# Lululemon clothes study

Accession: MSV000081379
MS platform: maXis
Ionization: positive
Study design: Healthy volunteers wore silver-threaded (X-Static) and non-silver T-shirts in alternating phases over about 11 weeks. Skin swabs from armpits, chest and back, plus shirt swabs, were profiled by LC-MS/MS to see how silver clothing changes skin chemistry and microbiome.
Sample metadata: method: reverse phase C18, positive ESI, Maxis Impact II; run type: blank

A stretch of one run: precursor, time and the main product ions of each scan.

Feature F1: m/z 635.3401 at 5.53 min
**intense (>40%)** 249.1113 423.2491 633.3592 635.3417
**moderate (10-40%)** 95.0514 143.1093 151.0818 175.0201 181.0785 201.1216 221.0957 225.1251 227.1248 247.1380 261.1828 283.0608 296.2203 311.1455 319.2205 321.2197 335.1884 337.1089 355.2032 368.2359 379.2327 386.2125 389.2280 411.2865 413.1828 415.2285 427.3530 449.2482 460.9908 475.2785 477.2342 629.5175

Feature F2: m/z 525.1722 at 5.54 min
**intense (>40%)** 525.1747
**faint (<10%)** 104.0765 121.1005 143.1048 147.1061 149.0569 149.1420 161.1151 163.0724 167.1899 179.1035 183.0858 189.0592 199.1001 239.1271 243.1349 254.1438 281.2141 291.1691 309.2233 315.1416 327.1393 343.2020 347.1981 351.1501 356.1572 360.2703 361.2795 370.2869 384.2150 395.1633 439.3374 473.3438 486.2907 491.8751 523.3199

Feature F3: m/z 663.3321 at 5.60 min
**intense (>40%)** 249.1159 339.2149 343.2689 661.3851 663.3307
**moderate (10-40%)** 95.0844 97.1049 113.0998 137.0965 163.1057 179.0824 179.1117 195.1372 205.1151 211.1107 227.0879 227.1281 243.1756 245.1422 251.1244 265.0886 337.1007 337.2517 366.2135 369.0582 438.2297 446.2987 489.3747 501.7655 551.2400 575.3629 629.3280 643.3663 644.4251 660.3288 661.4329

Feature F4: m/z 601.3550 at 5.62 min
**intense (>40%)** 227.1262 397.2243 413.2531 583.3528
**moderate (10-40%)** 99.0455 108.0863 113.0976 125.0882 125.1046 126.1014 172.0897 180.1178 181.1161 187.1094 187.1332 189.1130 205.1207 228.1338 245.1395 245.1827 257.0764 294.1853 308.1914 309.1641 339.6661 359.2197 395.1399 395.2904 415.2393 429.2457 431.2607 435.1902 477.2692 584.3441 598.3010 599.4000

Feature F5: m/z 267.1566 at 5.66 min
**intense (>40%)** 267.1589
**moderate (10-40%)** 122.0950 123.0850 137.0642 163.1183 173.1310 184.1033 209.1131 224.1057 249.0740 249.1531 249.2343 251.1677 251.1962 252.2111
**faint (<10%)** 108.8434 109.9431 124.1056 165.0929 203.1290 220.1847 231.1633 232.1454 233.1903 250.1898

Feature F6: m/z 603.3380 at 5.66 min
**intense (>40%)** 227.1299 276.1313 415.2374 416.2286 601.3715
**moderate (10-40%)** 125.0971 135.0780 142.1180 157.0811 185.1179 187.1366 209.0785 209.1032 225.0905 229.1090 237.1390 254.1757 255.1100 273.1907 280.1301 310.2049 333.2033 334.1830 359.2272 368.2398 389.1456 391.0612 399.2517 401.2190 419.3059 425.2520 425.3330 445.2642 583.4158 585.3628 601.3270

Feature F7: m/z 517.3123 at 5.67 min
**intense (>40%)** 179.1090 184.0740 227.1298 279.1976 501.3148 515.2907 517.3107
**moderate (10-40%)** 83.0805 97.0676 149.1008 151.1162 167.1077 211.1251 212.1043 221.1077 227.0218 227.0548 234.2041 247.1699 251.1211 265.1501 267.1938 273.1676 277.1847 282.1235 307.1295 326.0995 340.1213 345.1679 403.2208 405.2127 411.2220 413.2218 429.2861 465.3712 514.3019

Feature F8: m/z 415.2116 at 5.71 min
**intense (>40%)** 133.0661
**moderate (10-40%)** 97.0658 107.0888 109.1180 113.0594 132.0746 141.0921 151.0552 169.1220 172.0874 185.1183 192.1556 205.1239 213.0919 227.0552 227.1212 227.1479 228.1609 243.0393 254.1699 255.0310 263.1310 275.1565 281.1431 297.2364 335.2183 342.2076 344.2109 348.8076 367.1407 370.1844 377.2372 397.2637 405.2195 406.7362 415.2143

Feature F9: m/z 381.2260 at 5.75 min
**intense (>40%)** 381.2244
**moderate (10-40%)** 121.0979 133.0924 142.0822 150.0945 161.0822 178.0868 189.1140 193.1281 197.1367 199.1410 216.1372 223.1717 225.1053 234.1430 235.2138 241.0279 247.1760 248.0189 253.1796 265.1790 267.1708 271.0846 283.2416 288.1628 290.1608 291.1896 353.2393 361.1772 361.6921 363.2534 363.3073 367.1665 379.2127 379.2493 379.2813

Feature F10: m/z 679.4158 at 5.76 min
**intense (>40%)** 677.3805 679.4168
**moderate (10-40%)** 162.1075 165.0954 174.9989 184.1436 203.1374 224.1293 227.1242 229.1423 231.1753 244.1483 245.1295 259.0404 265.1217 267.1465 275.1921 279.1562 287.1698 294.0614 301.1418 360.1787 421.2162 435.2447 438.2696 467.2803 470.3634 475.2218 477.2967 481.2070 484.2727 489.3002 491.3155 495.2554 564.3616 617.3669

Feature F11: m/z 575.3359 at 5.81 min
**intense (>40%)** 313.2737
**moderate (10-40%)** 121.0850 125.0928 151.1139 173.0295 189.1089 191.1118 209.1104 225.1565 227.1322 230.1383 259.1691 275.1317 279.1339 283.1583 293.2112 307.0928 313.2201 314.2815 315.2728 317.0648 335.0066 349.2055 371.2446 393.2328 397.2213 449.2531 465.2901 466.2701 507.8061 530.3044 531.1669 537.2856 539.3430 555.3007 557.3618

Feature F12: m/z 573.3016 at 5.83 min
**intense (>40%)** 313.2734
**moderate (10-40%)** 95.0514 120.0549 123.0805 125.0960 163.0776 187.1311 191.1159 227.1216 228.0912 243.1102 245.1453 248.1539 249.1903 285.1856 314.2738 343.2318 378.7077 401.2118 401.2935 438.7160 445.2487 449.2532 493.3164 498.7852 500.3966 531.2993 537.2789 538.3203 553.3707 555.2859
**faint (<10%)** 155.1453 247.1479 261.1100 293.2069 319.0711

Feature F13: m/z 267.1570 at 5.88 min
**intense (>40%)** 267.1575
**moderate (10-40%)** 95.0863 99.0494 113.1018 127.0940 161.1353 165.1645 175.1465 183.1344 193.1170 202.1622 209.0323 221.1816 223.2051 227.0397 233.1963 243.0512 249.1116 249.1445 249.2248 250.2318 251.1273

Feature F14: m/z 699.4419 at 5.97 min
**intense (>40%)** 699.4443
**faint (<10%)** 109.0635 128.1129 141.0845 157.1233 179.1407 183.0965 204.1433 228.1420 236.0390 237.1343 243.1751 245.1355 252.1443 258.1371 263.1688 265.1400 266.1949 271.1697 353.2091 355.1955 365.1351 369.1761 377.2824 458.2621 469.3011 471.3785 511.3427 512.3356 541.3202 679.3735 680.4432 681.4498 696.3846 696.4211 697.4179

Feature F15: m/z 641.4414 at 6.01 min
**intense (>40%)** 137.1326 605.4153 623.4297 639.3667 641.4455
**moderate (10-40%)** 81.0701 133.1016 145.1033 164.1525 187.1010 205.1291 220.1343 227.1236 229.1609 233.1506 255.1722 261.1601 281.1891 285.1821 295.1699 299.2096 322.2232 327.2404 333.2132 443.2825 454.3402 467.3060 469.2847 469.3292 470.2985 496.3170 522.3491 555.3444 624.4321 625.4165 627.4352

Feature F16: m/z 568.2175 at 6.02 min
**intense (>40%)** 149.0584 193.0862 341.0974 565.3058
**moderate (10-40%)** 93.0735 123.1158 149.1323 161.1226 165.0902 175.1438 181.1052 189.1077 194.0927 213.1466 227.1446 243.1535 267.1577 268.1677 273.1772 275.1326 286.0302 294.1604 310.1940 340.2614 342.1021 361.1771 365.1886 369.2338 393.2298 395.1870 411.2095 535.3350 565.2418 565.3427 566.2975 566.3444

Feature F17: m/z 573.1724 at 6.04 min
**intense (>40%)** 573.1732
**moderate (10-40%)** 365.1318 381.1123 387.1830 571.3607
**faint (<10%)** 97.0890 110.0995 121.0867 143.1141 151.1109 163.1078 165.1335 174.1356 182.1141 183.0963 183.1233 193.0890 195.0921 205.1659 208.1662 227.1326 239.1237 325.6566 367.1392 371.2488 372.2433 375.2232 381.2146 385.2261 423.2370 475.2602 513.2851 521.3558 540.3451 546.8103 553.3434

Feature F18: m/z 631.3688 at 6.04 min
**intense (>40%)** 365.1377
**moderate (10-40%)** 99.0473 151.1060 157.0683 166.1228 171.0863 180.1147 187.1089 189.1329 200.1142 209.1126 225.1438 227.1113 230.1405 245.1430 273.1702 291.1832 317.2021 327.2397 327.3118 346.1742 359.1886 397.2279 407.3011 417.2691 420.2433 442.4563 461.3150 475.2602 488.1978 595.4338 611.3860 614.3835 616.4288 627.4294 629.3962

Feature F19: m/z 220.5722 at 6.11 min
**intense (>40%)** 105.0340 197.0102 215.0225
**moderate (10-40%)** 106.0381 160.9534 160.9915 161.1278 163.0715 179.0020 189.0074 198.0186 209.0641 216.0230 218.0739

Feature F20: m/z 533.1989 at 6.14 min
**intense (>40%)** 163.0737 362.1280
**moderate (10-40%)** 99.0455 105.0329 106.0669 112.0686 123.0408 134.0638 160.9913 168.1106 177.1183 187.0876 191.1022 192.1470 197.0126 200.1485 202.1284 202.1567 249.1243 279.1476 320.0466 347.1798 357.3123 364.1128 369.1193 372.2596 381.1046 384.2271 399.1124 400.1267 471.3014 479.3249 481.3544 503.1343 521.1511 531.3135

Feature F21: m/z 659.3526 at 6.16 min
**intense (>40%)** 365.1378
**moderate (10-40%)** 163.0720 173.1300 232.1212 366.1397 368.1445 429.2534 451.3223 465.2899 657.3580
**faint (<10%)** 107.0578 109.0700 157.0837 163.0981 165.2133 171.0802 173.1887 185.0875 205.1200 220.2173 239.1645 250.2006 317.2128 319.2030 321.2129 335.3127 337.2043 354.8998 363.1699 387.2154 433.2840 469.3392 492.2602 620.6058 639.4205 657.3954

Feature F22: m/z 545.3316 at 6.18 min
**intense (>40%)** 99.1211 101.0556 133.0905 161.1307 165.1291 167.1065 171.0727 180.1075 195.0958 199.1079 213.0804 214.0670 214.1208 222.1547 228.1309 246.1134 249.2160 271.1576 317.3099 341.2579 343.1958 347.1547 347.1992 371.2431 383.2035 393.2508 395.2041 400.2600 401.2167 411.1947 444.2824 451.3286 508.3260 527.3267 528.2753 528.3118

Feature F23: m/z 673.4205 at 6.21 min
**intense (>40%)** 125.0593 203.1463 227.1273 379.2819 387.2420 419.2884 423.2916 439.3163 451.3177 465.2964 467.2888 467.3218 468.3181 485.3315 611.3830 622.4371 639.4211 655.4614 659.4432 670.3660 671.3827 671.4016 671.4161 671.4395 673.4126
**moderate (10-40%)** 101.0515 105.0684 121.0652 159.1120 165.0828 191.1095 233.1054 637.4005 642.8458 657.4370 670.4052

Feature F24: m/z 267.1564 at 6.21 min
**intense (>40%)** 267.1581
**moderate (10-40%)** 97.0599 149.0961 153.1279 185.0937 185.1316 226.1616 249.1465 264.0133 265.1374
**faint (<10%)** 132.0470 183.0861 197.0755

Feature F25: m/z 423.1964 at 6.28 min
**intense (>40%)** 423.1980
**moderate (10-40%)** 97.0655 107.0843 141.0940 147.1132 165.1157 169.1085 185.0716 189.0919 193.1140 200.8870 263.1171 263.2380 265.0589 279.2104 280.2196 293.1978 295.2370 299.1852 300.1643 317.0994 322.1443 327.2003 333.1638 373.2355 377.2281 387.2812 405.0938 405.2902 421.2558
**faint (<10%)** 245.2228 265.1724 317.1952 395.3332 403.2041 421.3016

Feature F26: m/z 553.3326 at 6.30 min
**intense (>40%)** 553.3337
**moderate (10-40%)** 119.0864 135.0779 211.0947 295.1860 393.2196 415.2376 551.3296
**faint (<10%)** 87.0475 97.1009 109.0990 125.1104 135.0131 143.1024 165.0877 213.1117 231.0179 245.1291 263.1588 265.1435 281.1608 317.1352 329.2210 335.2576 343.2443 357.1577 365.2288 377.0816 403.2166 409.2237 429.3024 474.3150 515.2776 533.3207 533.3897 551.6603

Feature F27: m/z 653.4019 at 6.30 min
**intense (>40%)** 653.4050
**moderate (10-40%)** 651.3969
**faint (<10%)** 83.0496 87.0456 89.0627 99.0464 124.0479 131.0692 133.1039 135.1172 149.1031 183.0993 184.0533 190.1287 191.1103 213.1117 217.1367 227.1254 247.1541 255.1608 293.1674 299.2579 311.2016 336.1990 391.2421 421.2530 465.3015 467.3093 472.3912 493.3188 507.3252 521.2654 609.3632 645.8711 650.5611 651.3511

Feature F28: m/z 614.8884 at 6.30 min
**intense (>40%)** 577.3852 595.3945 596.3988
**moderate (10-40%)** 95.0805 165.0903 173.0601 177.1117 191.1791 201.1280 202.1622 227.1293 233.0686 249.1242 253.1479 283.1377 284.2043 291.2154 319.2241 325.2165 355.2498 369.2430 372.2286 384.1917 389.2787 390.2399 407.2964 407.3201 409.3380 425.2996 429.2652 552.2920 583.3962 593.3859 597.3606 613.3434 614.8972

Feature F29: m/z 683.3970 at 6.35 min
**intense (>40%)** 637.3568 683.3985
**moderate (10-40%)** 149.0970 152.1167 163.1107 184.0882 185.1017 209.0526 213.1177 223.1306 227.1263 243.1755 245.1369 262.0397 272.2041 305.1608 311.1632 311.1948 321.2162 361.2418 369.2188 383.2050 385.2622 445.2096 447.2878 449.1133 449.2475 459.2737 524.3770 553.3084 638.3617 673.8370 680.4466 680.9586 681.4017 681.4329

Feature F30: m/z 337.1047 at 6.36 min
**intense (>40%)** 337.1004
**moderate (10-40%)** 121.0673 177.0918 197.1396 219.1399 221.1580 237.2157 245.0704 263.0756 275.1593 279.2284 283.1413 290.2051 291.2000 291.2416 293.2051 321.2412 335.1885 335.2196

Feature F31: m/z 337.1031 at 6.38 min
**intense (>40%)** 337.1034
**moderate (10-40%)** 118.0601 137.0199 149.1275 151.0941 155.1056 173.1100 174.1150 189.1662 192.0780 193.1503 207.1364 245.1858 247.0822 285.2160 290.1712 290.2187 291.2034 292.2000 307.2481 319.2455 321.2448

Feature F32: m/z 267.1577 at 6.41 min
**intense (>40%)** 267.1551
**moderate (10-40%)** 97.1030 167.0331 193.1310 209.1189 214.1583 249.1841

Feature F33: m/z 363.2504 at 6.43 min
**intense (>40%)** 363.2505
**moderate (10-40%)** 125.1017 139.0768 159.0644 163.0805 195.1402 201.1531 217.0756 237.0352 249.2536 252.2052 255.1582 305.2378 315.2273 329.2074 345.1944
**faint (<10%)** 162.0699 241.1986 252.2589 291.1529 293.2124 361.2500

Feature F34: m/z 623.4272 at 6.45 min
**intense (>40%)** 621.3534 623.4322
**moderate (10-40%)** 121.0828 136.1194 157.0863 169.0624 173.1260 183.1212 185.1344 189.1172 199.0824 203.1889 213.1500 221.1464 229.1584 233.0812 240.1573 291.1596 299.1173 302.0936 305.2238 342.2590 357.2638 367.1711 379.2704 381.2471 389.2837 407.2463 408.2999 435.3320 483.2094 545.1185 580.3594 587.3145 598.8571 619.3270

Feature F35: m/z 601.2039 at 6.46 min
**intense (>40%)** 601.2093
**moderate (10-40%)** 97.0655 97.1028 105.0355 111.0798 119.0879 173.1622 177.1234 183.1046 187.1105 187.1473 189.1043 203.1714 209.0782 229.0273 230.1891 231.1661 233.0763 235.1710 245.1395 275.0863 291.1895 305.2543 323.1461 341.2016 341.2273 381.0959 386.1965 472.1919 480.1792 506.2355 584.3968 587.4095 594.2494 598.3732 599.3705

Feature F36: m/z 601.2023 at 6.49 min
**intense (>40%)** 601.2026
**moderate (10-40%)** 479.1640
**faint (<10%)** 109.0719 125.0702 137.1316 139.0553 176.1203 177.1154 178.1133 201.1214 208.1348 221.1399 223.0929 225.1112 229.1298 233.0788 255.1702 274.2216 307.1535 318.1963 356.2811 361.1770 363.1249 363.2426 381.0928 381.1372 382.1009 394.2848 428.6957 443.2195 480.1776 536.3001 580.8636 583.3285 598.2709 598.3829

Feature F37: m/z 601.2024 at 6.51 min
**intense (>40%)** 601.2036
**moderate (10-40%)** 233.0773 234.0824 322.2703 381.0962 383.1039 582.3750
**faint (<10%)** 113.0617 140.0813 149.0985 166.1182 169.1245 178.1137 183.1023 184.2007 195.1011 213.1179 229.1574 231.1393 235.0951 267.2884 296.1830 319.2347 323.2828 341.3015 345.2088 360.1981 382.1495 395.1600 413.2521 415.2610 416.2493 417.3429 461.2137 592.2909 598.3575

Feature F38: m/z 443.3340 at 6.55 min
**intense (>40%)** 443.3378
**moderate (10-40%)** 97.0656 113.1336 125.0681 133.0856 143.0713 151.1479 187.1474 198.1390 215.1459 227.0997 233.1446 265.2538 273.1675 330.2698 383.1776 392.3420
**faint (<10%)** 119.0858 125.0948 127.1479 137.0968 145.1010 148.0472 156.9788 166.0820 185.1179 190.9892 201.1583 231.2117 264.1295 283.2685 284.0399 379.3474 415.0997 415.3676 441.2766

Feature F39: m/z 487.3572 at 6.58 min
**intense (>40%)** 487.3610
**moderate (10-40%)** 485.3514
**faint (<10%)** 85.0653 122.0707 125.1438 135.1173 137.1364 147.1134 159.1370 167.0845 167.1489 171.0983 174.0966 175.1528 177.1156 181.0598 185.1315 189.0977 191.1600 199.1383 207.1135 210.1164 237.1666 263.2403 271.2258 281.0875 285.1117 288.2137 297.2083 341.1615 357.1843 441.3270 445.2809 446.3279 469.3418 472.3222

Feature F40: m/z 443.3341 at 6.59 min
**intense (>40%)** 443.3333
**moderate (10-40%)** 89.0564 95.0883 97.0650 125.1082 133.0856 149.0959 164.1501 173.1441 213.1264 232.1241 249.1400 349.2088 369.0389 410.2574 413.0453
**faint (<10%)** 85.1020 99.1149 127.0693 183.0967 195.1371 251.1811 253.2685 255.1705 273.1215 283.1747 287.1868 289.1781 292.7074 319.2348 335.1957 391.3285 407.3100 428.3211 441.3155 441.3618
